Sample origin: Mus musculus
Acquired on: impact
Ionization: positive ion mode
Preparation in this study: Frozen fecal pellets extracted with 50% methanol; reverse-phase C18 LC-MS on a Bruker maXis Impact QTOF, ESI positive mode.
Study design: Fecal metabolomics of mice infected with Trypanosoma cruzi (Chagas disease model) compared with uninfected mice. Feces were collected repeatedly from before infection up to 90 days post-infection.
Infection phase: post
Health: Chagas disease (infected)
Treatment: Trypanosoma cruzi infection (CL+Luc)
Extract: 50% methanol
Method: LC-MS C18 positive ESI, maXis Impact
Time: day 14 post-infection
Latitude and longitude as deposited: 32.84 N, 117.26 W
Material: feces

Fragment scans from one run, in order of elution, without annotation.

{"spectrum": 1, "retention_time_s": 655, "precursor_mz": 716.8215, "peakList": {"716.8224": 1.000,"709.4699": 0.067,"679.4585": 0.068,"563.3761": 0.064,"482.3149": 0.082,"453.2943": 0.075,"447.2934": 0.077,"438.2890": 0.073,"424.2747": 0.070,"117.0969": 0.076}}

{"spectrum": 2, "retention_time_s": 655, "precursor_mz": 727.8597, "peakList": {"725.4883": 0.721,"679.4581": 0.829,"563.3771": 0.659,"505.3330": 0.819,"504.3287": 0.683,"447.2928": 0.940,"446.2867": 0.809,"417.2659": 0.705,"175.1373": 0.708,"117.0966": 1.000}}

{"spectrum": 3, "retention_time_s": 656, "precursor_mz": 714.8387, "peakList": {"709.4714": 0.654,"679.4607": 0.789,"621.4184": 0.654,"563.3764": 0.650,"505.3381": 0.775,"453.2952": 0.658,"447.2950": 0.797,"389.2538": 0.695,"175.1382": 0.647,"117.0970": 1.000}}

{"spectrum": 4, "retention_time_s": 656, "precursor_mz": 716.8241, "peakList": {"716.8257": 1.000,"679.4617": 0.061,"482.3172": 0.068,"467.3112": 0.063,"453.2957": 0.067,"447.2953": 0.073,"438.2901": 0.062,"424.2747": 0.074,"409.2708": 0.063,"117.0972": 0.061}}

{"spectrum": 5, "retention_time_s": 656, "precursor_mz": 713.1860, "peakList": {"709.4727": 0.727,"679.4585": 0.815,"621.4183": 0.714,"505.3351": 0.785,"482.3180": 0.828,"453.2951": 0.855,"447.2949": 0.843,"419.2625": 0.718,"409.2704": 0.739,"117.0973": 1.000}}

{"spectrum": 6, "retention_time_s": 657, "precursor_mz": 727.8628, "peakList": {"725.4913": 0.884,"679.4612": 0.919,"621.4209": 0.807,"505.3354": 0.871,"475.3092": 0.825,"447.2954": 0.907,"446.2873": 0.850,"417.2667": 0.794,"175.1378": 0.751,"117.0974": 1.000}}

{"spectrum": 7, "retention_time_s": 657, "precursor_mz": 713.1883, "peakList": {"709.4738": 0.757,"679.4619": 0.775,"621.4226": 0.693,"505.3367": 0.795,"482.3183": 0.828,"453.2961": 0.791,"447.2964": 0.823,"424.2766": 0.819,"175.1386": 0.701,"117.0976": 1.000}}

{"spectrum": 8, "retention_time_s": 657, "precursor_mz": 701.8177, "peakList": {"701.8176": 1.000,"682.4669": 0.107,"682.1378": 0.079,"679.4661": 0.068,"563.3797": 0.053,"460.3059": 0.061,"447.2971": 0.069,"438.2908": 0.064,"409.2717": 0.058,"117.0975": 0.067}}

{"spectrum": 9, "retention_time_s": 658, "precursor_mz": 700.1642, "peakList": {"697.8149": 0.388,"697.4785": 0.692,"697.1442": 1.000,"696.8108": 0.714,"682.4645": 0.360,"679.4620": 0.319,"447.2971": 0.334,"431.2845": 0.328,"175.1388": 0.349,"117.0969": 0.370}}

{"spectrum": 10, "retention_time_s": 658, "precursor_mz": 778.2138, "peakList": {"775.5287": 0.794,"775.1962": 0.968,"774.8604": 1.000,"774.5238": 0.396,"505.3378": 0.365,"175.1389": 0.583,"157.1288": 0.533,"117.0975": 0.879,"115.0823": 0.406,"99.0867": 0.419}}

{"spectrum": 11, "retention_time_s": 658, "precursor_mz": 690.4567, "peakList": {"688.4748": 0.109,"687.8122": 0.304,"687.4761": 0.706,"687.1411": 0.694,"686.8054": 0.429,"668.7970": 0.095,"668.4603": 0.334,"668.1276": 0.670,"667.7925": 1.000,"667.4593": 0.950}}

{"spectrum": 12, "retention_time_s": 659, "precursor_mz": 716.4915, "peakList": {"716.4917": 1.000,"709.4751": 0.041,"679.4617": 0.043,"505.3369": 0.041,"482.3189": 0.041,"453.2967": 0.041,"447.2953": 0.051,"438.2915": 0.040,"424.2748": 0.047,"117.0971": 0.048}}

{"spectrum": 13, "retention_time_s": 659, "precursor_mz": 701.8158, "peakList": {"701.8160": 1.000,"679.4639": 0.057,"621.4213": 0.051,"563.3799": 0.052,"505.3356": 0.049,"489.3260": 0.055,"460.3037": 0.059,"447.2954": 0.055,"431.2806": 0.055,"117.0974": 0.062}}

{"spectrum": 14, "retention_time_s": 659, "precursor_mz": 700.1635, "peakList": {"697.1429": 1.000,"696.8093": 0.822,"679.4604": 0.907,"621.4197": 0.875,"505.3376": 0.858,"447.2939": 0.917,"433.2805": 0.856,"431.2836": 0.890,"175.1387": 0.905,"117.0976": 0.941}}

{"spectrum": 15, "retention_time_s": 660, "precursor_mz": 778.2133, "peakList": {"775.5283": 0.554,"775.1903": 0.865,"774.8574": 0.769,"467.3118": 0.504,"447.2959": 0.672,"233.1798": 0.709,"175.1385": 0.898,"157.1279": 0.555,"117.0971": 1.000,"99.0874": 0.602}}

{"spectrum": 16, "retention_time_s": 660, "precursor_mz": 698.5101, "peakList": {"696.8093": 0.766,"679.4622": 0.862,"621.4200": 0.883,"505.3385": 0.810,"460.3036": 0.807,"447.2946": 1.000,"431.2837": 0.804,"409.2711": 0.792,"175.1391": 0.778,"117.0976": 0.893}}

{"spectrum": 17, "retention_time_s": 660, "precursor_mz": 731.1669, "peakList": {"731.1671": 1.000,"695.4581": 0.052,"679.4611": 0.057,"563.3799": 0.049,"475.3097": 0.051,"467.3127": 0.048,"447.2947": 0.053,"446.2882": 0.049,"409.2715": 0.052,"117.0976": 0.057}}

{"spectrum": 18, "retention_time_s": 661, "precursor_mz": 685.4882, "peakList": {"683.1367": 0.247,"682.8022": 0.524,"682.4678": 1.000,"682.2009": 0.131,"682.1336": 0.595,"679.4603": 0.141,"667.7936": 0.149,"667.4600": 0.183,"505.3376": 0.139,"447.2950": 0.149}}

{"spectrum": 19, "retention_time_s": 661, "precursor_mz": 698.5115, "peakList": {"679.4614": 0.955,"665.4460": 0.878,"621.4208": 0.865,"563.3783": 0.862,"505.3361": 0.870,"460.3047": 0.937,"447.2945": 1.000,"438.2918": 0.938,"431.2838": 0.967,"117.0974": 0.932}}

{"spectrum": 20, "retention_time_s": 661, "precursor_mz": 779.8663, "peakList": {"779.8658": 1.000,"577.3806": 0.042,"548.3593": 0.041,"505.3372": 0.042,"490.3160": 0.049,"461.2968": 0.046,"447.2959": 0.042,"175.1383": 0.048,"117.0976": 0.063,"99.0871": 0.048}}

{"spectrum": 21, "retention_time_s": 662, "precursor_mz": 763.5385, "peakList": {"760.8553": 0.734,"760.5191": 1.000,"760.1805": 0.996,"679.4606": 0.527,"621.4185": 0.455,"563.3790": 0.436,"447.2961": 0.440,"175.1384": 0.680,"157.1269": 0.480,"117.0972": 0.924}}

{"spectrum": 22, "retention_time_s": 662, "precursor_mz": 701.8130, "peakList": {"701.8138": 1.000,"679.4608": 0.047,"505.3362": 0.042,"489.3218": 0.042,"467.3110": 0.046,"460.3025": 0.044,"447.2944": 0.050,"433.2781": 0.041,"431.2822": 0.046,"402.2617": 0.042}}

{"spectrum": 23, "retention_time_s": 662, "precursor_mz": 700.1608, "peakList": {"679.4604": 0.947,"621.4182": 0.826,"563.3759": 0.785,"505.3357": 0.784,"489.3226": 0.740,"447.2953": 1.000,"438.2903": 0.790,"433.2792": 0.762,"389.2522": 0.818,"117.0974": 0.864}}

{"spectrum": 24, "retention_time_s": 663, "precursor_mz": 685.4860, "peakList": {"682.8008": 0.618,"682.4653": 1.000,"682.1307": 0.542,"679.4582": 0.548,"621.4192": 0.410,"563.3774": 0.427,"505.3353": 0.467,"467.3107": 0.368,"447.2926": 0.561,"389.2529": 0.414}}

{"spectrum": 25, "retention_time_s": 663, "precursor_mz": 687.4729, "peakList": {"687.4735": 1.000,"679.4597": 0.142,"621.4179": 0.118,"563.3778": 0.116,"505.3367": 0.113,"467.3108": 0.128,"447.2942": 0.132,"438.2896": 0.125,"409.2690": 0.132,"389.2526": 0.110}}

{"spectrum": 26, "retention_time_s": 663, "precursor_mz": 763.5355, "peakList": {"760.8508": 0.464,"760.5168": 0.529,"760.1792": 0.632,"737.5040": 0.460,"679.4610": 0.472,"505.3364": 0.466,"468.3019": 0.510,"233.1793": 0.459,"175.1373": 0.674,"117.0971": 1.000}}

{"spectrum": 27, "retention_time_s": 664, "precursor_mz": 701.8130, "peakList": {"701.8132": 1.000,"679.4589": 0.047,"489.3225": 0.045,"447.2934": 0.049,"438.2897": 0.043,"433.2782": 0.042,"431.2810": 0.048,"409.2695": 0.042,"402.2607": 0.042,"117.0968": 0.046}}

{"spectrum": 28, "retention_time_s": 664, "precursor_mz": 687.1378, "peakList": {"687.1379": 1.000,"679.4598": 0.085,"621.4183": 0.074,"505.3357": 0.075,"496.3316": 0.068,"467.3108": 0.078,"447.2943": 0.088,"438.2902": 0.083,"409.2699": 0.069,"389.2521": 0.073}}

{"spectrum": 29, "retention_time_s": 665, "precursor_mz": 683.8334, "peakList": {"679.4608": 0.920,"621.4175": 0.843,"563.3765": 0.743,"505.3351": 0.797,"496.3298": 0.640,"467.3102": 0.767,"447.2940": 1.000,"438.2900": 0.768,"409.2691": 0.796,"389.2525": 0.791}}

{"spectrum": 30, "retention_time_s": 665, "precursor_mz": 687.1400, "peakList": {"687.1398": 1.000,"679.4615": 0.090,"621.4204": 0.079,"563.3781": 0.066,"505.3371": 0.070,"467.3119": 0.077,"447.2953": 0.095,"438.2913": 0.082,"409.2703": 0.069,"389.2543": 0.069}}
